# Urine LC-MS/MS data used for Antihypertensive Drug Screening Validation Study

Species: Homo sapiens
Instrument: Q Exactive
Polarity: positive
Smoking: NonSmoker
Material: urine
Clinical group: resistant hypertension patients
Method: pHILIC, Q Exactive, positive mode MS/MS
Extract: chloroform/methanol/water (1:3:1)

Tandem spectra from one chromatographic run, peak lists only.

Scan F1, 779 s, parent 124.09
81.9363=4.8
83.0606=21.5
91.9725=5.0
124.0864=100.0

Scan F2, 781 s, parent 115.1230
55.0547=30.2
57.0578=5.2
70.0654=2.7
72.0810=86.5
74.0963=100.0
98.0969=6.0
115.1232=6.6

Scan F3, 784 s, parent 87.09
53.0390=12.4
58.0655=5.3
70.0650=100.0
87.0920=18.8

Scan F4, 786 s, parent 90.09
70.0650=9.6
72.0810=100.0
73.0838=16.1
90.0912=50.0

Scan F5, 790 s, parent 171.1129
50.9592=2.3
55.0546=11.7
57.0577=9.8
58.0654=2.9
70.0654=2.9
72.0445=27.9
72.0809=6.4
83.0857=3.9
84.0809=3.4
85.9650=2.4
89.0706=7.0
89.9542=2.8
100.1114=11.9
108.0803=14.6
110.9864=2.5
111.0921=21.7
113.1068=3.7
125.1075=100.0
154.0865=3.5
171.1130=92.6

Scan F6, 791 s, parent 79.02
52.0184=13.8
61.0109=22.7
61.5838=2.4
63.9977=91.2
73.6872=2.3
79.0212=100.0

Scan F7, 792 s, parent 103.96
58.0655=26.1
60.0809=4.9
62.9819=100.0

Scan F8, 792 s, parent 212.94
58.0654=12.1
59.0686=3.8
62.9818=3.4
73.0844=3.3
90.0911=2.8
91.0946=7.0
123.0106=4.7
124.0145=3.1
128.9540=100.0
156.0720=3.2

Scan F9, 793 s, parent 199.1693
53.0022=8.8
55.0547=13.4
69.0699=100.0
71.0491=2.6
111.1173=77.0
158.1547=2.6

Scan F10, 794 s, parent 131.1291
60.0558=26.3
72.0810=100.0
97.0765=6.7
114.1025=25.1
131.1285=12.6

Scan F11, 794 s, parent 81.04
53.9976=21.9
54.0342=100.0

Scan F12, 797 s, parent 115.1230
55.0547=34.0
57.0574=5.3
58.0654=3.8
70.0648=2.6
72.0810=99.2
74.0964=100.0
98.0968=6.9
115.1233=8.4

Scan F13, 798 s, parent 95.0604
53.9977=100.0
54.0342=53.7
61.9447=3.6
68.0496=7.7
95.0600=52.0

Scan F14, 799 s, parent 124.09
61.0112=5.2
83.0606=27.3
96.0442=5.9
101.0376=5.5
124.0865=100.0

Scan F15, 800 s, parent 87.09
53.0389=13.2
58.0655=9.1
70.0654=100.0
87.0917=17.4

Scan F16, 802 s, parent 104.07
58.0654=26.3
61.0401=4.0
62.9819=100.0

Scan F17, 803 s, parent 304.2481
53.0027=6.2
55.0547=11.0
69.0699=72.4
71.0491=2.4
83.0857=2.6
111.1173=100.0
199.1684=11.6

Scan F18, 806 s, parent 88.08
58.0654=1.6
70.0649=58.9
71.0491=1.8
71.0684=8.8
88.0760=100.0

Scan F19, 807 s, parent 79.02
52.0185=5.4
61.0109=21.5
62.0184=5.6
63.9982=92.4
75.3666=2.1
79.0211=100.0

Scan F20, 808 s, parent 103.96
58.0655=37.4
62.9821=100.0
86.0596=6.6
91.0938=6.3

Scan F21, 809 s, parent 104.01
51.0428=5.0
58.0655=43.7
62.9819=100.0

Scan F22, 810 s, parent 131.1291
60.0558=25.3
72.0810=100.0
97.0758=6.4
114.1026=25.0
131.1282=13.2

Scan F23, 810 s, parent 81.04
53.9976=29.0
54.0343=100.0
65.0381=3.8
65.9937=9.2
73.9815=3.8
75.9075=4.6

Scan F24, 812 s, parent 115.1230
55.0547=33.6
56.0497=2.8
57.0578=6.3
58.0655=3.6
70.0649=2.7
72.0810=100.0
74.0964=97.8
98.0960=6.2
115.1228=5.8

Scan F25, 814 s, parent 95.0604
53.9977=100.0
54.0342=47.6
68.0496=6.8
95.0600=48.3

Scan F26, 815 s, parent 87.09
53.0390=10.4
58.0655=5.0
70.0650=100.0
87.0920=14.0

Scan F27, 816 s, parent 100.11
55.0548=67.7
72.0809=35.3
83.0857=27.4
100.1125=100.0

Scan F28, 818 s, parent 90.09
70.0654=11.0
72.0809=100.0
73.0839=18.2
90.0911=49.2

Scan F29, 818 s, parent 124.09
55.9448=4.5
83.0606=12.6
124.0865=100.0

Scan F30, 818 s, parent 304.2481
53.0026=4.6
55.0547=10.4
69.0700=67.8
83.0850=2.8
111.1164=100.0
199.1686=13.7

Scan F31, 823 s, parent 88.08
66.0217=1.7
70.0649=56.0
71.0491=2.1
71.0685=10.2
74.0202=2.2
88.0760=100.0

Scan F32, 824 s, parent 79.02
52.0184=8.6
58.3713=2.1
61.0107=22.0
62.0188=3.7
63.9981=100.0
79.0210=95.9

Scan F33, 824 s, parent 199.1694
53.0026=10.1
55.0546=14.9
57.0700=2.1
67.0543=2.5
69.0699=100.0
71.0491=2.7
83.0857=2.6
111.1173=70.5
158.1548=3.4

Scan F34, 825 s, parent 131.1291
60.0558=28.6
72.0810=100.0
97.0755=7.2
114.1027=21.1
131.1286=16.1

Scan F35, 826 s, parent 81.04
53.9976=30.0
54.0343=100.0
65.9937=7.0

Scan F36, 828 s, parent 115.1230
55.0547=34.8
57.0578=6.3
58.0655=3.5
72.0810=100.0
74.0964=91.1
98.0960=6.8
115.1232=5.0

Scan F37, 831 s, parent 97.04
51.9108=2.4
65.0082=2.4
72.0809=13.9
74.0964=100.0
97.0393=6.1

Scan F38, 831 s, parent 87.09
53.0388=13.3
58.0654=7.5
70.0654=100.0
87.0917=19.5

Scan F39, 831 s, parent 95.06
53.9977=100.0
54.0342=46.9
68.0496=7.0
75.9671=3.2
95.0608=50.8

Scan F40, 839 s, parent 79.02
52.0184=10.3
61.0109=22.9
62.0183=3.6
63.9982=90.6
64.1347=2.1
79.0212=100.0

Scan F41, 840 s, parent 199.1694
53.0026=8.1
55.0546=15.3
69.0699=100.0
74.0963=2.6
83.0857=2.3
90.0279=2.0
111.1172=68.5

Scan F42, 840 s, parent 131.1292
60.0557=23.8
72.0809=100.0
74.0963=22.2
97.0756=6.2
114.1024=16.7
121.9666=3.9
131.1284=15.0

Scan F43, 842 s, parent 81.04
53.9976=22.9
54.0342=100.0
65.9937=5.5

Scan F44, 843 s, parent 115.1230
55.0547=36.0
57.0577=5.2
58.0655=3.8
70.0649=2.5
72.0810=100.0
74.0964=84.7
98.0959=7.3
115.1230=5.9

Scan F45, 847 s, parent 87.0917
53.0389=10.3
58.0654=6.6
70.0654=100.0
87.0918=16.0

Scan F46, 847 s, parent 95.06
53.9978=100.0
54.0343=59.7
67.9182=3.6
68.0496=9.4
95.0600=56.0

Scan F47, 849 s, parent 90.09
70.0654=9.4
72.0810=100.0
73.0839=15.4
90.0912=43.0

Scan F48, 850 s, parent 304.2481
53.0027=5.2
55.0547=10.5
69.0699=75.3
83.0857=2.3
111.1173=100.0
199.1685=13.5

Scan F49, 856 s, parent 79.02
52.0185=11.8
61.0109=21.2
62.0183=3.7
63.9977=91.9
79.0212=100.0

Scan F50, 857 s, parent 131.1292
60.0559=31.3
72.0811=100.0
97.0756=6.3
114.1027=22.0
131.1287=12.5

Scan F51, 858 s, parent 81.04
53.9976=27.1
54.0343=100.0
65.9938=6.3
68.9172=4.3

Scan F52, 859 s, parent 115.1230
55.0546=36.2
57.0578=6.4
58.0654=3.2
72.0809=100.0
74.0963=78.2
98.0969=8.4
115.1228=5.1

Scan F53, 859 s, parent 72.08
55.0547=17.9
56.0497=0.7
57.0577=11.2
72.0809=100.0

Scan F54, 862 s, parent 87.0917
53.0390=11.2
58.0654=6.0
70.0654=100.0
87.0917=16.6

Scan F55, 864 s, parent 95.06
53.9977=100.0
54.0342=54.9
67.0288=3.7
90.9488=3.7
95.0600=25.3

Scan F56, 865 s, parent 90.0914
70.0650=10.9
72.0810=100.0
90.0913=48.1

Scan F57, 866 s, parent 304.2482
53.0027=6.2
55.0547=11.9
69.0699=89.0
71.0491=2.5
83.0857=3.5
111.1163=100.0
164.9198=3.4
199.1683=14.6

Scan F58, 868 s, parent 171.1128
55.0546=4.9
57.0577=9.9
72.0445=21.9
72.0809=8.6
83.0857=2.6
84.0809=10.3
89.0706=9.0
96.9759=2.1
100.1124=11.2
108.0804=12.4
111.0916=25.0
125.1074=100.0
130.1584=2.3
142.0864=2.7
154.0866=3.3
171.1129=81.0

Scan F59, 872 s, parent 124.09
76.0324=5.3
81.9229=5.1
83.0606=23.2
97.0257=4.9
116.8925=5.9
124.0866=100.0

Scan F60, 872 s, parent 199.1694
53.0026=9.5
55.0547=14.8
69.0699=100.0
71.0491=2.7
111.1172=72.2

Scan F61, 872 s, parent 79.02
52.0184=8.8
61.0108=25.5
62.0183=4.5
62.9899=3.0
63.9981=93.8
79.0210=100.0

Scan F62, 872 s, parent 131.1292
60.0558=23.8
72.0810=100.0
97.0766=8.7
114.1024=20.5
131.1286=10.7

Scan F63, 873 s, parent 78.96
52.0184=5.3
61.0108=28.9
62.0188=10.6
62.9899=4.4
63.9981=100.0
